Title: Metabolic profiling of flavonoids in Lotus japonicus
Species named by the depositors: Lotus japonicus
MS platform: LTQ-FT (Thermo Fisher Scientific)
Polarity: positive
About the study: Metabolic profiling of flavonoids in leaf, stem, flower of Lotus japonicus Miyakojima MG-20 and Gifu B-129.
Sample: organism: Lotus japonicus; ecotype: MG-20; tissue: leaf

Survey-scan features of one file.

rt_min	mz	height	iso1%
2.90	1123.6134	1.9e5	-
2.99	1124.6440	1.5e5	-
3.10	609.2638	1.2e5	-
3.37	1124.6372	1.5e5	-
3.37	609.2679	1.5e5	-
3.37	224.1850	1.2e5	-
3.39	271.1890	1.5e5	-
3.53	235.1797	1.6e5	-
3.79	207.1581	1.0e5	-
3.87	1123.6352	2.4e5	-
3.93	609.2656	1.4e5	-
3.95	271.1870	1.4e5	-
3.98	609.2683	1.3e5	-
3.98	271.1906	1.3e5	-
4.09	609.2651	1.5e5	-
4.14	235.1833	1.2e5	-
4.26	271.1889	1.2e5	-
4.26	609.2680	1.1e5	-
4.29	1123.6251	2.0e5	-
4.44	609.2633	1.4e5	-
4.48	271.1883	1.1e5	-
4.59	609.2681	9.5e4	-
4.64	235.1779	1.0e5	-
4.65	1123.6324	1.4e5	-
4.66	609.2713	1.1e5	-
5.27	570.3234	1.7e5	-
5.34	570.3215	2.3e5	-
5.57	1140.6234	1.5e5	-
5.65	290.8469	4.0e5	-
5.65	1139.6135	9.7e4	-
5.67	458.7700	1.1e5	-
5.68	542.7315	1.4e5	-
5.70	628.7800	9.7e4	-
5.72	292.9332	2.2e5	-
5.73	378.9817	2.4e5	-
5.73	548.9914	1.1e5	-
5.73	719.0008	1.0e5	-
5.89	1139.6502	2.2e5	67
6.50	381.0792	2.0e5	16
6.52	365.1076	1.7e5	-
6.63	1123.6375	1.3e5	-
6.68	235.1782	1.1e5	-
6.83	1123.6283	1.4e5	-
7.05	255.0973	1.1e5	-
7.06	664.1161	2.6e5	20
7.07	249.2061	2.4e5	-
7.07	262.1283	1.9e5	-
7.13	249.2056	1.8e5	-
7.19	1124.6798	1.5e5	-
7.21	1140.6539	1.3e5	39
7.27	1123.6762	2.5e5	-
7.28	1139.6505	1.9e5	-
7.30	1139.5841	1.4e5	-
7.36	378.0346	1.0e5	-
7.40	1123.6343	1.4e5	-
7.44	1123.6372	1.6e5	-
7.54	220.1172	1.4e5	-
7.90	1123.6441	1.5e5	-
8.07	1123.6392	1.3e5	10
8.26	1123.6010	1.6e5	-
8.51	1123.6394	1.9e5	69
8.62	1123.6445	1.5e5	-
8.66	235.1785	1.5e5	-
8.77	1123.6058	1.4e5	-
8.93	609.2728	1.1e5	-
8.99	609.2694	1.3e5	-
9.21	609.2663	9.8e4	-
9.37	235.1795	1.0e5	-
9.67	1123.6384	1.3e5	76
9.95	1123.6448	1.6e5	-
10.01	1123.6461	1.2e5	-
10.23	609.2731	1.1e5	-
10.24	1123.6376	1.3e5	-
10.26	205.0797	2.2e5	-
10.31	609.2697	1.1e5	-
10.48	230.9908	1.7e5	-
10.55	615.0348	1.4e5	-
10.59	609.2645	1.2e5	-
10.64	404.0344	1.1e5	-
10.71	609.2683	1.6e5	-
10.87	609.2687	1.7e5	23
10.98	210.0630	5.9e5	-
11.07	230.9877	9.3e4	-
11.37	235.1791	1.7e5	-
11.40	609.2686	1.8e5	-
11.45	1123.6391	9.9e4	-
11.61	609.2691	1.1e5	-
11.62	308.0211	1.3e5	-
11.65	609.2664	1.1e5	-
11.73	322.1068	9.8e4	-
11.76	1123.6129	1.9e5	-
11.89	1123.6094	2.4e5	-
11.89	1124.6412	2.0e5	-
11.89	609.2675	1.4e5	-
11.97	1123.6397	1.9e5	-
12.26	322.1053	5.9e5	-
12.28	609.2664	1.1e5	-
12.34	1123.6429	2.6e5	-
12.39	322.1061	3.9e5	-
12.39	1124.6394	1.3e5	-
12.50	235.1825	1.3e5	-
12.55	1124.6282	2.0e5	-
12.61	235.1825	1.2e5	-
12.63	322.1066	3.1e5	13
12.69	235.1795	9.6e4	-
12.71	1139.6505	1.2e5	-
12.94	609.2718	1.1e5	-
12.97	496.1226	1.0e5	18
13.06	1123.6413	2.5e5	-
13.06	609.2695	1.6e5	45
13.14	1123.6417	2.1e5	-
13.19	609.2703	1.1e5	3
13.27	235.1803	1.5e5	-
13.38	1123.6356	2.5e5	-
13.44	1123.6121	2.0e5	-
13.53	1124.6118	1.7e5	-
13.60	609.2714	1.2e5	-
13.85	1123.6381	2.2e5	-
14.17	1123.6402	1.9e5	-
14.27	1123.7268	2.0e5	-
14.32	1124.6196	1.7e5	-
14.33	268.1036	1.9e6	1
14.36	609.2655	1.5e5	-
14.61	641.1896	9.6e4	-
14.72	609.2637	1.2e5	-
14.77	1123.6372	2.4e5	-
14.82	235.1783	1.0e5	-
14.91	321.0970	1.7e5	-
14.93	378.0355	1.2e5	-
14.99	1123.6438	2.4e5	-
15.07	1123.6170	2.5e5	-
15.07	609.2674	1.2e5	-
15.10	1123.6420	2.2e5	-
15.15	321.1003	7.3e5	-
15.20	641.1901	2.7e5	24
15.21	641.1754	3.2e5	-
15.25	641.1781	2.1e5	-
15.47	378.0321	1.5e5	-
15.47	609.2685	1.4e5	-
15.61	609.2723	1.5e5	-
15.72	1123.6408	2.2e5	-
15.77	1123.6351	2.7e5	-
15.85	609.2705	1.3e5	-
16.40	1123.6462	3.2e5	-
16.43	609.2701	1.0e5	-
16.46	609.2610	2.2e5	-
16.46	271.1861	1.2e5	-
16.54	1101.4082	1.2e5	-
16.66	1123.5998	2.5e5	-
16.71	271.1894	1.0e5	-
16.77	1123.6464	2.6e5	67
16.84	1123.6364	2.7e5	-
16.95	1123.6376	2.9e5	-
17.21	1123.6398	3.0e5	-
17.51	1124.6477	1.7e5	-
17.54	1123.6364	3.0e5	50
17.63	1123.6420	2.4e5	-
17.71	1123.6361	2.5e5	-
17.71	609.2696	1.1e5	-
17.74	609.2549	1.3e5	-
17.79	1123.6389	3.7e5	-
17.92	1123.6382	4.9e5	-
17.99	609.2684	1.4e5	-
18.20	1123.6392	4.6e5	-
18.26	1123.5956	3.4e5	-
18.26	1124.6264	2.2e5	-
18.46	1123.6430	3.9e5	-
18.54	1124.6412	1.8e5	-
18.67	1123.6284	3.1e5	-
18.70	271.1862	1.2e5	-
18.75	235.1820	1.4e5	-
18.84	1123.6397	5.9e5	-
18.84	609.2686	2.0e5	-
18.89	1123.6359	4.4e5	-
18.90	609.2710	1.9e5	-
18.92	271.1904	1.1e5	-
18.93	282.0948	4.7e5	-
18.97	541.2002	1.2e5	27
18.97	538.1917	1.2e5	47
18.98	1124.6212	2.3e5	-
18.98	408.6416	2.1e5	-
18.98	609.2652	1.6e5	-
19.02	277.1393	1.7e5	-
19.04	298.0699	1.1e5	-
19.11	1123.6394	4.8e5	-
19.15	271.1887	1.1e5	-
19.25	235.1830	1.2e5	-
19.33	1123.6282	3.9e5	-
19.33	609.2688	1.7e5	-
19.48	609.2668	1.8e5	-
19.51	220.1200	3.3e5	-
19.64	550.1750	1.0e5	-
19.65	1123.6346	2.3e5	-
19.65	400.6479	1.0e5	-
19.67	282.0933	2.3e6	1
19.67	538.1916	9.0e5	-
19.67	277.1393	6.1e5	11
19.68	408.6389	2.0e5	-
19.69	519.2183	4.6e5	27
19.69	541.2002	3.8e5	-
19.69	260.1127	2.7e5	11
19.69	546.1779	1.8e5	18
19.70	550.8457	2.1e5	-
19.70	299.0730	1.0e5	-
19.70	298.0686	1.1e5	-
19.70	667.7444	9.4e4	63
19.71	1123.6397	6.9e5	-
19.72	538.6934	4.4e5	32
19.72	530.2029	1.2e5	56
19.73	376.0365	1.2e5	-
19.73	536.2448	1.1e5	-
19.74	378.0345	1.6e5	-
19.80	540.6876	1.8e5	-
19.82	261.1169	1.6e5	-
19.85	279.0877	1.5e5	-
20.07	260.1139	3.6e5	14
20.07	1124.6125	2.2e5	-
20.21	260.1113	2.9e5	-
20.35	260.1148	2.9e5	-
20.37	609.2703	1.1e5	-
20.38	271.1897	1.5e5	-
20.44	260.1119	2.0e5	-
20.46	609.2638	1.7e5	-
20.49	1123.6500	3.4e5	-
20.51	260.1116	2.9e5	-
20.52	609.2671	1.4e5	-
20.63	609.2686	1.3e5	-
20.69	260.1128	1.8e5	-
20.75	260.1137	2.2e5	-
20.83	1123.6142	3.0e5	-
20.87	609.2639	1.4e5	-
20.91	277.1403	9.4e4	-
20.98	609.2686	1.5e5	-
20.98	1125.6476	1.1e5	-
20.99	1124.6095	1.7e5	-
21.04	235.1794	1.4e5	-
21.05	1123.6347	3.8e5	-
21.07	260.1145	1.9e5	-
21.07	609.2699	1.7e5	3
21.30	235.1804	1.7e5	-
21.30	609.2736	1.6e5	-
21.34	1123.6462	3.5e5	-
21.38	1123.6427	3.5e5	-
21.45	271.1894	1.5e5	-
21.71	1123.6340	3.6e5	-
21.71	271.1843	1.7e5	-
21.71	609.2583	1.6e5	-
21.74	235.1810	1.0e5	-
21.85	260.1142	9.9e4	-
22.01	260.1151	2.2e5	-
22.07	1123.6428	3.3e5	-
22.15	1123.6384	4.1e5	-
22.15	271.1876	1.4e5	-
22.34	1123.6299	3.0e5	-
22.42	609.2657	1.4e5	-
22.43	1124.6150	2.5e5	-
22.46	609.2707	1.4e5	-
22.54	1123.6466	4.1e5	-
22.55	1118.7212	1.1e5	-
22.62	1123.6312	4.0e5	-
22.65	284.1091	1.0e6	-
22.65	551.2107	1.2e5	75
22.67	543.7275	1.2e5	-
22.70	672.7837	5.4e5	57
22.70	554.2064	1.1e5	50
22.73	609.2713	1.5e5	-
22.73	523.2496	5.2e5	24
22.73	279.1549	4.4e5	14
22.73	545.2315	3.3e5	25
22.73	550.7110	1.1e5	-
22.76	542.2230	6.9e5	49
22.78	534.2342	1.3e5	59
22.78	300.0842	1.2e5	-
22.78	542.2141	9.5e4	13
22.79	1123.6413	4.5e5	-
22.79	550.2092	1.9e5	-
22.83	551.7084	1.1e5	-
22.85	555.7071	1.5e5	-
22.87	541.2129	1.6e5	-
22.88	542.7102	4.8e5	-
22.94	810.3864	9.4e4	-
22.96	411.6626	1.8e5	-
22.97	609.2650	1.9e5	-
23.04	1123.6392	3.0e5	-
23.11	1123.6396	2.9e5	-
23.15	260.1132	1.7e5	-
23.16	271.1860	1.1e5	-
23.43	271.1892	1.0e5	-
23.52	207.1576	9.8e4	-
23.55	609.2632	2.3e5	-
23.60	1123.6412	3.1e5	-
23.76	889.4323	1.1e5	-
23.77	1125.6481	1.0e5	-
23.79	711.5670	1.2e5	-
23.80	712.5692	1.7e5	-
23.81	711.7676	2.5e5	-
23.81	712.1685	1.9e5	-
23.81	593.4747	1.3e5	-
23.82	711.9701	5.1e5	-
23.82	508.9758	1.2e5	-
23.83	593.3077	1.2e5	83
23.83	712.3689	9.5e4	-
23.84	508.8322	1.5e5	-
23.91	1123.6442	2.8e5	-
23.96	260.1108	1.0e5	-
24.02	1123.6391	4.1e5	-
24.02	1125.6509	1.1e5	-
24.08	1118.7213	2.5e5	66
24.10	635.1259	1.9e5	-
24.20	634.9260	1.2e5	-
24.31	609.2666	1.9e5	-
24.32	1123.7264	4.2e5	-
24.37	271.1881	1.5e5	-
24.38	1123.6377	3.2e5	-
24.57	609.2674	1.7e5	-
24.59	235.1778	1.7e5	-
24.65	205.0956	5.7e5	-
24.67	1124.6417	2.3e5	-
24.70	235.1818	1.2e5	-
24.72	1139.6499	1.8e5	-
24.73	205.0968	1.2e5	-
24.76	1140.6537	1.2e5	-
24.76	205.0971	1.1e5	19
24.85	610.2740	1.2e5	-
24.87	609.2660	1.5e5	-
24.93	1124.6411	1.8e5	-
24.93	609.2637	1.6e5	-
24.95	205.0973	7.3e5	-
25.01	1124.7376	1.7e5	-
25.04	378.0366	1.8e5	-
25.09	271.1844	1.4e5	-
25.15	609.2688	1.4e5	-
25.20	609.2639	1.7e5	-
25.21	1123.6356	3.0e5	-
25.23	235.1790	1.8e5	-
25.29	260.1143	1.2e5	-
25.38	271.1874	1.6e5	-
25.45	260.1131	1.1e5	-
25.46	1123.6379	3.9e5	-
25.53	1123.6016	3.2e5	-
25.64	1124.7355	2.5e5	-
25.71	1123.6380	4.3e5	63
25.71	271.1889	1.9e5	-
25.73	609.2697	1.3e5	-
25.81	235.1819	2.0e5	-
25.89	1123.6392	4.5e5	-
25.96	1123.6344	3.6e5	-
26.01	207.1589	1.1e5	-
26.06	1123.6445	3.5e5	-
26.12	1124.7359	2.4e5	-
26.23	1123.6317	4.0e5	-
26.31	235.1825	1.4e5	-
26.36	1123.6407	4.7e5	-
26.36	235.1808	1.9e5	-
26.36	609.2645	1.6e5	-
26.42	1124.6514	2.8e5	-
26.42	609.2677	1.9e5	-
26.56	1123.6407	3.8e5	-
26.59	609.2720	1.6e5	-
26.61	235.1779	1.1e5	-
26.68	1123.6458	3.8e5	-
26.83	1119.7247	1.1e5	-
26.86	207.1568	9.5e4	-
26.90	609.2655	1.7e5	-
27.07	741.2232	1.7e5	34
27.14	1125.6475	1.0e5	-
27.19	1123.6335	3.4e5	-
27.19	609.2691	1.3e5	-
27.19	1125.6380	9.5e4	-
27.30	1123.6330	5.1e5	-
27.47	609.2690	1.7e5	-
27.64	1123.6448	3.9e5	-
27.66	235.1828	9.7e4	-
27.84	609.2692	1.3e5	-
27.98	271.1888	1.8e5	-
28.05	235.1791	1.9e5	-
28.14	1123.6434	3.9e5	-
28.14	235.1809	1.6e5	-
28.24	609.2639	2.0e5	-
28.25	1296.5697	2.7e5	-
28.27	609.3144	1.9e5	-
28.27	1134.6821	1.9e5	-
28.28	1297.1418	1.1e5	-
28.30	1123.6357	4.8e5	-
28.30	1135.0633	1.5e5	-
28.33	1296.3488	1.8e5	-
28.35	1134.1278	1.2e5	181
28.35	1008.5661	1.1e5	-
28.36	1296.5783	2.1e5	-
28.38	1123.6456	3.9e5	-
28.38	1296.6337	2.3e5	-
28.38	1008.6787	1.0e5	-
28.39	609.2700	1.3e5	-
28.43	943.2818	5.2e5	42
28.45	1134.8096	4.1e5	-
28.45	235.1792	1.5e5	-
28.49	1134.3058	1.2e5	-
28.49	1134.9322	1.0e5	-
28.52	1134.4307	2.4e5	6
28.53	609.2690	1.8e5	36
